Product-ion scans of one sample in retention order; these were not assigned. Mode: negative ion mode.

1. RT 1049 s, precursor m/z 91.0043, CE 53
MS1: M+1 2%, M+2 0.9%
50.7576 | 781 / 64.5682 | 818 / 66.1726 | 999 / 66.7176 | 767 / 67.8886 | 972 / 86.2282 | 815

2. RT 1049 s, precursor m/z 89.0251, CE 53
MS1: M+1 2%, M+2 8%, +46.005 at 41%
59.0139 | 19 / 71.0139 | 21 / 76.1168 | 17 / 89.0251 | 999

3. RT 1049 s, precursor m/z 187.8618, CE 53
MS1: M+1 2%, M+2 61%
61.9883 | 999 / 141.8694 | 587 / 159.8801 | 385 / 187.8627 | 84

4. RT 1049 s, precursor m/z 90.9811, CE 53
52.7460 | 756 / 57.8932 | 752 / 59.8870 | 881 / 67.4525 | 837 / 73.7461 | 856 / 84.2125 | 999

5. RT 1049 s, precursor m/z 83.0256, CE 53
57.7742 | 152 / 63.6776 | 167 / 63.9032 | 162 / 83.0256 | 999

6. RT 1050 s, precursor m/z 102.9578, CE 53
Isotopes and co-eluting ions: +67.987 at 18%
50.2888 | 356 / 57.1573 | 327 / 59.0137 | 999 / 59.7236 | 318 / 61.9884 | 397 / 79.8185 | 404 / 99.0460 | 449

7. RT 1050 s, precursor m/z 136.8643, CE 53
52.6980 | 179 / 56.9965 | 161 / 58.7804 | 169 / 60.6914 | 177 / 66.6953 | 145 / 67.4851 | 177 / 82.4179 | 173 / 83.7099 | 165 / 84.4233 | 181 / 93.0355 | 632 / 121.7918 | 175 / 136.8637 | 999

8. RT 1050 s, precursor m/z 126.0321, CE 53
66.8933 | 594 / 86.9780 | 653 / 91.9922 | 999 / 126.0325 | 797

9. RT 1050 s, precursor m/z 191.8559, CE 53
61.9883 | 999 / 86.9493 | 188 / 91.9882 | 225 / 145.8638 | 450 / 163.8733 | 245

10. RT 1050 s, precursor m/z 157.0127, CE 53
53.3475 | 258 / 81.3145 | 312 / 85.7775 | 313 / 89.0251 | 999 / 91.9926 | 609 / 97.1767 | 367 / 103.9618 | 321 / 109.7124 | 380 / 148.2487 | 326

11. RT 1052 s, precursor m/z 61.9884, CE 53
61.9883 | 999

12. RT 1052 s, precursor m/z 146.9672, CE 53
61.9883 | 999

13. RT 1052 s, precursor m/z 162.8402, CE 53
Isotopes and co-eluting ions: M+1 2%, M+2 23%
53.8412 | 56 / 61.9884 | 167 / 63.1752 | 65 / 89.7273 | 69 / 91.9931 | 70 / 114.6860 | 77 / 162.8406 | 999

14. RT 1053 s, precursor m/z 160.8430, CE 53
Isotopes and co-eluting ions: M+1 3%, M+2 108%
82.9229 | 57 / 91.9913 | 122 / 120.8371 | 59 / 160.8434 | 999

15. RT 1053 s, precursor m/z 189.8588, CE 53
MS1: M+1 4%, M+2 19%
61.9883 | 999 / 143.8665 | 563 / 161.8772 | 425 / 189.8595 | 67

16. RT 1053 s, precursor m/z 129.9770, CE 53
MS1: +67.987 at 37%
61.9884 | 999

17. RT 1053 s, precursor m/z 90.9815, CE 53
52.8562 | 871 / 53.5840 | 815 / 56.6022 | 863 / 61.0858 | 974 / 61.7944 | 999 / 64.0758 | 934 / 83.3352 | 998

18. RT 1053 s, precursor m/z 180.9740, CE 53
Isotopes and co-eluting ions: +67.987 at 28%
57.0729 | 284 / 68.9850 | 358 / 92.0262 | 999 / 108.9314 | 345 / 108.9428 | 364 / 130.1473 | 345 / 135.0328 | 686

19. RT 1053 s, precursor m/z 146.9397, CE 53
61.9883 | 999

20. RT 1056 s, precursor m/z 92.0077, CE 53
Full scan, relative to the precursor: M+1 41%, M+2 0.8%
64.0354 | 823 / 65.9181 | 999 / 83.8661 | 910

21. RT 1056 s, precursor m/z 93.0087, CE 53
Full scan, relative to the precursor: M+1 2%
66.9716 | 974 / 78.1123 | 979 / 79.8998 | 999

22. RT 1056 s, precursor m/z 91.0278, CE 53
51.7830 | 916 / 56.4712 | 868 / 66.6453 | 999 / 69.4251 | 812

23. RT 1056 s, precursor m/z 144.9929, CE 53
50.0691 | 347 / 80.9963 | 999 / 91.9881 | 499 / 94.0553 | 427 / 96.0398 | 485

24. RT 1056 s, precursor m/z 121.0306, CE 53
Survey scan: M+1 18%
51.8123 | 156 / 55.7978 | 178 / 60.5214 | 175 / 61.3585 | 171 / 86.9978 | 216 / 88.2555 | 198 / 115.6903 | 215 / 121.0307 | 999

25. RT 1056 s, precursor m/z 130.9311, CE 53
61.9882 | 824 / 86.9410 | 999 / 91.9904 | 827 / 110.8557 | 574

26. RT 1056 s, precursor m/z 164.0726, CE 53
50.1910 | 742 / 57.1724 | 743 / 58.0641 | 823 / 61.2573 | 863 / 69.7609 | 818 / 72.9409 | 869 / 78.6624 | 873 / 83.4057 | 938 / 104.2885 | 999

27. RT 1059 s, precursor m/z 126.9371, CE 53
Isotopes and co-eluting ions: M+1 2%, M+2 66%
51.0246 | 41 / 67.0221 | 51 / 72.0342 | 54 / 82.9465 | 999 / 97.0314 | 58

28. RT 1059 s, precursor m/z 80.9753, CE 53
50.5089 | 856 / 65.4112 | 999

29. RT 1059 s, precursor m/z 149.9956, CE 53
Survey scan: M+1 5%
64.3184 | 658 / 64.3453 | 615 / 64.5245 | 662 / 70.6223 | 643 / 91.9889 | 999 / 91.9937 | 872 / 112.2409 | 792 / 113.5420 | 687 / 135.6536 | 733 / 149.9958 | 834

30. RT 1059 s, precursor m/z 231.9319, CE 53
60.9895 | 146 / 61.9884 | 417 / 91.9919 | 302 / 99.9267 | 999

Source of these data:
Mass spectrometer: Thermo Q Exactive Orbitrap
Run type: pooled QC
Run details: chromatography: HILIC; Merck SeQuant ZIC-HILIC (150 x 2.1 mm, 5 µm); material: Duodenum
Data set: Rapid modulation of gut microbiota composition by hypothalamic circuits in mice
